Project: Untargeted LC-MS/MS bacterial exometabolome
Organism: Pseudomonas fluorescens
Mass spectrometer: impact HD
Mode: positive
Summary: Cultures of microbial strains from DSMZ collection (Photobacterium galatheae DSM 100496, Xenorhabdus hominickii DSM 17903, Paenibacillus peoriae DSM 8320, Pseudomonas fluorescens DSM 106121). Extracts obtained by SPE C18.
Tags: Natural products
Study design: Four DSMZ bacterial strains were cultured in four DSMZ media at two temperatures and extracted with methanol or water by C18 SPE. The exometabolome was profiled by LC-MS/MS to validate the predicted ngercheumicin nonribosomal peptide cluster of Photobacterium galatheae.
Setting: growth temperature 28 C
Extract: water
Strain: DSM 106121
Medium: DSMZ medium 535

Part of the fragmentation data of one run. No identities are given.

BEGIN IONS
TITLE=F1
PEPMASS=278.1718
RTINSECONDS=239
84.033 66
91.008 535
98.930 67
103.011 75
105.026 578
106.030 69
115.013 119
116.945 47
117.029 680
118.032 60
128.023 40
129.032 315
130.031 42
132.994 59
141.033 88
155.051 385
178.048 285
179.056 431
180.060 45
190.049 39
191.058 999
192.062 243
193.073 146
194.973 53
203.059 281
204.066 323
205.074 495
206.079 77
207.089 56
217.076 117
218.085 688
219.089 89
231.093 50
233.109 961
234.111 106
278.172 338
END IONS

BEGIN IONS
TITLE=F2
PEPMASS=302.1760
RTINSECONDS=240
83.040 89
109.025 90
109.060 106
135.079 122
136.035 53
144.009 546
145.011 86
153.096 64
159.987 54
175.091 53
185.023 79
189.016 145
190.021 73
190.080 73
203.033 218
207.044 51
209.030 51
209.057 156
221.045 117
227.071 343
233.085 63
245.084 999
246.088 243
247.085 50
263.099 196
286.083 73
299.102 61
END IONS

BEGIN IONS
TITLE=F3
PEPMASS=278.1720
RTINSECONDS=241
84.032 47
91.008 573
98.930 42
105.027 553
106.030 44
115.012 133
116.946 49
117.029 714
118.032 51
128.023 44
129.032 265
141.033 86
153.038 39
155.052 512
156.056 57
178.048 252
179.055 518
180.058 72
190.045 45
191.057 999
192.063 238
193.071 142
194.077 52
194.971 38
203.058 328
204.065 366
205.074 491
206.076 52
207.092 66
217.078 106
218.084 722
219.087 113
231.092 54
233.110 770
234.112 131
278.172 408
END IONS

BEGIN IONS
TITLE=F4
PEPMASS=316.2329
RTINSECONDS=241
86.049 30
87.992 138
98.051 200
98.931 39
100.067 55
102.011 54
104.990 299
105.026 25
116.064 56
133.063 26
140.071 139
144.005 27
144.066 217
149.024 559
150.028 83
158.084 999
159.087 48
159.990 28
176.034 29
201.021 96
204.098 139
233.089 141
234.093 39
247.029 24
263.095 25
270.225 91
275.029 61
292.964 40
END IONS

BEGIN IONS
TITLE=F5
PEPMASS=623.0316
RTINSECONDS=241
254.190 296
255.196 45
289.924 54
331.937 94
351.947 70
353.268 54
393.961 143
413.969 103
415.963 130
455.979 128
457.977 52
475.988 189
477.985 305
510.315 53
540.002 916
541.005 91
558.014 313
623.032 999
END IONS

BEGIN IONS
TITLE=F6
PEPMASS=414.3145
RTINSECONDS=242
100.030 34
100.070 23
112.033 40
154.126 50
182.124 147
183.130 27
200.138 999
201.141 126
414.320 46
END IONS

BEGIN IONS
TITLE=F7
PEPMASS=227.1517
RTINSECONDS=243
68.994 39
70.013 84
81.019 49
86.048 81
87.993 54
95.041 48
97.022 32
98.052 77
112.071 257
113.069 32
139.085 107
152.986 52
154.125 999
155.132 49
181.142 175
200.139 214
203.032 44
210.982 54
END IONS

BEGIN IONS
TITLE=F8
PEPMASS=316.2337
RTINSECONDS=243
87.992 44
98.052 70
98.932 98
104.990 412
116.944 58
134.958 47
140.068 144
141.070 50
143.960 46
144.066 180
149.024 999
150.029 138
158.085 453
201.023 73
204.098 178
233.089 368
234.939 48
247.035 63
270.221 84
275.030 79
314.221 44
END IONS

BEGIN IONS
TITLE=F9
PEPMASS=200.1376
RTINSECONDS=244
71.903 90
98.931 999
116.945 493
134.959 325
152.972 107
156.935 22
175.966 23
176.951 26
END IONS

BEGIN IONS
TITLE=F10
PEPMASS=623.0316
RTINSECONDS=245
254.190 138
287.932 39
289.925 71
331.942 98
351.947 91
393.960 162
413.968 120
415.965 120
455.981 174
457.976 53
475.989 191
477.983 333
540.003 856
541.003 107
558.014 331
623.033 999
END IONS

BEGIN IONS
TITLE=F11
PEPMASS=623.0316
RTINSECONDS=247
289.925 52
331.940 76
333.932 42
351.947 88
353.941 59
373.954 67
391.963 42
393.960 169
413.968 128
415.962 130
455.979 164
475.987 232
477.982 369
478.980 55
493.997 44
540.003 999
541.009 100
558.015 403
623.032 967
END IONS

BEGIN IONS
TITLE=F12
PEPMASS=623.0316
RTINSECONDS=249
331.940 57
351.946 58
393.960 145
413.965 95
415.964 101
455.979 158
457.979 56
475.987 146
477.985 264
540.003 728
541.004 105
558.017 265
623.032 999
END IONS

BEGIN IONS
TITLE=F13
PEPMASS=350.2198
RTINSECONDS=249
83.994 52
98.930 63
104.947 95
113.018 999
114.021 76
116.944 42
132.043 358
136.023 54
178.057 137
192.074 230
END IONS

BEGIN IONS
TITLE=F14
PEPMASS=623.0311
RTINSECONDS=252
289.925 60
331.940 110
351.948 82
393.960 160
413.966 129
415.962 121
455.980 143
475.988 181
477.983 316
540.002 899
541.004 118
558.013 300
623.033 999
END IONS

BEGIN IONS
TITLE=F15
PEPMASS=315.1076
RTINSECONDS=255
86.999 62
104.991 269
149.025 999
150.029 182
175.118 59
END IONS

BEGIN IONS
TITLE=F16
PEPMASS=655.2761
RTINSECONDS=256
69.930 12
175.002 11
227.080 11
337.093 32
338.096 46
339.132 20
559.017 11
596.271 28
622.031 12
655.276 999
END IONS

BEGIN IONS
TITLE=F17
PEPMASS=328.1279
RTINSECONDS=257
104.989 146
109.025 60
121.062 74
135.077 57
138.091 97
149.025 723
193.132 57
209.095 74
221.081 69
227.083 84
228.076 63
232.085 56
238.087 355
239.098 89
245.097 159
247.107 65
257.099 193
259.096 139
268.102 522
275.110 192
280.106 73
287.115 112
289.107 78
298.115 999
299.118 66
310.115 70
END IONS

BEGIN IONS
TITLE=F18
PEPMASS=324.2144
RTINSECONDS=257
104.949 41
109.033 141
138.091 743
139.094 50
165.107 999
166.109 120
181.138 28
238.090 72
275.103 33
297.201 403
298.200 50
END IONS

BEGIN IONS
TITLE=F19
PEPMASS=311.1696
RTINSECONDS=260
98.931 105
99.001 32
104.962 30
104.991 32
111.001 139
116.944 78
123.040 29
125.021 73
135.007 40
145.064 30
149.027 79
149.095 29
151.082 29
153.020 263
163.081 52
164.081 28
181.093 73
182.097 32
191.077 154
192.084 43
193.062 93
209.091 999
210.093 141
211.000 30
211.074 63
229.086 139
237.091 248
238.096 32
247.095 39
271.102 26
END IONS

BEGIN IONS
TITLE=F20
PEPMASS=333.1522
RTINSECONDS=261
104.990 215
149.024 999
150.028 109
331.194 21
333.150 31
END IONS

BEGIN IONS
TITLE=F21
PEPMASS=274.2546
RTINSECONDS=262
70.012 57
88.029 106
98.929 58
106.044 106
131.047 37
134.960 66
150.029 30
194.974 28
230.225 27
231.227 48
256.245 215
274.255 999
END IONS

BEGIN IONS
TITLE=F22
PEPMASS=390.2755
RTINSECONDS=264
191.151 33
209.103 34
209.164 27
226.193 112
227.196 22
244.204 45
292.184 72
293.168 65
302.171 115
376.249 999
377.252 97
END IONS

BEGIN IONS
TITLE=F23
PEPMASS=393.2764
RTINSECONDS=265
209.103 58
275.156 29
292.184 114
293.170 78
302.170 139
303.173 27
376.249 999
377.252 239
378.255 30
END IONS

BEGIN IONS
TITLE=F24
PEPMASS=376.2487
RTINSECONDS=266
124.049 6
125.031 23
126.017 21
191.091 14
208.118 51
209.103 193
210.105 27
218.105 64
219.090 25
274.173 12
275.158 79
276.161 15
292.184 300
293.170 122
294.174 35
302.170 293
303.174 57
343.212 8
344.213 8
358.236 33
359.244 11
376.249 999
END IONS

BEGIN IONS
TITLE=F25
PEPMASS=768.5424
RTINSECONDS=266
186.098 22
337.224 30
341.193 32
359.209 45
376.250 999
377.253 265
378.255 52
393.275 40
394.260 110
395.260 51
398.232 501
399.235 38
END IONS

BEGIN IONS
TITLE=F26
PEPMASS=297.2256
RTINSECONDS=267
67.002 290
69.018 272
79.005 386
81.021 799
82.025 163
91.009 334
93.024 990
94.026 129
95.041 999
97.020 101
97.055 146
100.980 152
105.026 279
107.042 942
108.047 134
109.058 346
111.003 130
117.028 200
119.045 332
121.026 371
121.060 547
123.077 211
131.047 248
133.064 278
135.043 268
135.078 293
137.092 137
145.064 264
147.080 165
149.061 257
149.097 207
159.084 267
161.101 142
173.100 105
219.185 171
261.201 85
END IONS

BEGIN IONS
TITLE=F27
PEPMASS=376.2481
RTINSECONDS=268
59.990 99
81.022 39
87.007 64
95.040 92
97.055 40
105.023 999
106.025 28
107.042 27
109.059 71
123.040 26
123.075 74
126.011 32
130.014 29
133.063 34
147.083 37
193.166 40
208.119 65
209.103 156
211.181 60
217.173 37
218.102 42
219.085 33
235.180 29
253.196 50
275.160 76
276.156 32
292.186 210
292.966 29
293.168 116
294.171 52
294.226 87
302.171 220
303.176 30
357.263 28
358.239 27
376.249 606
END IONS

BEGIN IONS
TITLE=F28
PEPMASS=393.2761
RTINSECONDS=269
209.103 49
218.102 23
275.156 25
292.185 103
293.170 73
302.170 123
303.172 25
376.248 999
377.252 236
378.255 24
END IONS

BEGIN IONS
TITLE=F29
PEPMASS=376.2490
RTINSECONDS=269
59.991 48
81.021 22
83.038 15
83.995 18
87.007 14
95.039 30
105.022 288
106.028 18
125.032 48
132.993 13
137.099 13
175.003 13
208.121 90
209.104 165
210.104 33
211.181 13
213.030 17
217.169 20
218.102 58
219.094 13
256.945 12
274.174 34
275.158 100
276.156 22
292.185 333
293.171 150
294.171 43
302.169 259
303.174 45
348.255 12
357.260 14
358.234 57
376.249 999
END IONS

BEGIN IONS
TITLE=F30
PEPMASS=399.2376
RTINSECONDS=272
217.065 64
362.220 66
397.260 999
399.236 270
END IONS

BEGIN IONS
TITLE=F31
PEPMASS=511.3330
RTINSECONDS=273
110.019 24
139.050 810
140.053 59
165.033 792
166.037 99
181.068 42
347.256 121
348.261 36
365.268 999
366.270 264
367.276 42
511.334 104
END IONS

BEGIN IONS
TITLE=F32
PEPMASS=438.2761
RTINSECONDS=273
110.030 51
123.076 43
127.031 38
165.058 38
183.126 42
227.077 51
235.111 43
292.208 53
389.228 51
438.276 999
END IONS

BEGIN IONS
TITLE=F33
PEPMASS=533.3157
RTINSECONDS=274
140.039 36
161.035 64
175.089 32
251.192 49
278.993 28
280.989 45
302.077 30
311.123 31
387.250 109
395.230 28
533.316 999
END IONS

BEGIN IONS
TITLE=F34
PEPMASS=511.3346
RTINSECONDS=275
139.050 853
140.052 78
165.033 848
166.036 55
181.067 47
262.963 21
347.255 119
348.265 22
365.268 999
366.272 260
511.334 113
END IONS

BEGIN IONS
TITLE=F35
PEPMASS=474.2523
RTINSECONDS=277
97.019 29
97.055 45
109.057 31
120.926 364
121.062 69
137.096 31
145.962 32
149.096 58
163.978 296
190.077 30
194.975 42
219.187 45
226.098 33
237.201 48
251.027 91
307.095 137
311.243 999
312.247 275
363.162 143
431.206 386
432.207 79
474.255 48
END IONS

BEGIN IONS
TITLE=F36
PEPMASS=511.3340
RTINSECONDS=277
97.021 22
139.050 603
140.051 49
165.033 764
166.039 53
169.057 25
176.035 24
181.064 78
311.246 31
347.259 137
348.258 43
365.269 999
366.275 205
367.275 31
511.335 96
END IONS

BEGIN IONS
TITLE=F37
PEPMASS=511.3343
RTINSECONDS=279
80.899 23
100.065 21
110.017 38
114.014 24
122.022 38
139.050 805
140.052 60
141.056 20
162.016 21
165.033 869
166.037 96
181.067 41
186.968 20
264.938 20
347.256 118
348.260 50
365.268 999
366.270 222
367.272 41
511.334 113
END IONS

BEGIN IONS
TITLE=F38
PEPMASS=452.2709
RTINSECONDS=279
83.039 55
95.040 31
97.057 51
121.060 45
135.078 74
149.102 22
191.147 36
209.061 28
219.190 40
226.194 49
237.195 45
268.213 27
280.247 98
308.201 47
311.243 999
312.246 170
449.274 39
END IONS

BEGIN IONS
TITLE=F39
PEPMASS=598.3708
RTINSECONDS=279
122.020 42
138.018 24
165.033 33
209.066 999
210.068 120
226.190 24
452.306 171
453.309 75
END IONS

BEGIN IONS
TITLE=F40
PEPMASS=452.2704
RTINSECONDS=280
95.040 36
97.056 25
98.939 32
109.059 20
121.061 30
135.080 33
149.099 29
154.977 36
226.194 21
237.198 34
280.246 175
281.248 48
311.243 999
312.246 216
313.246 21
END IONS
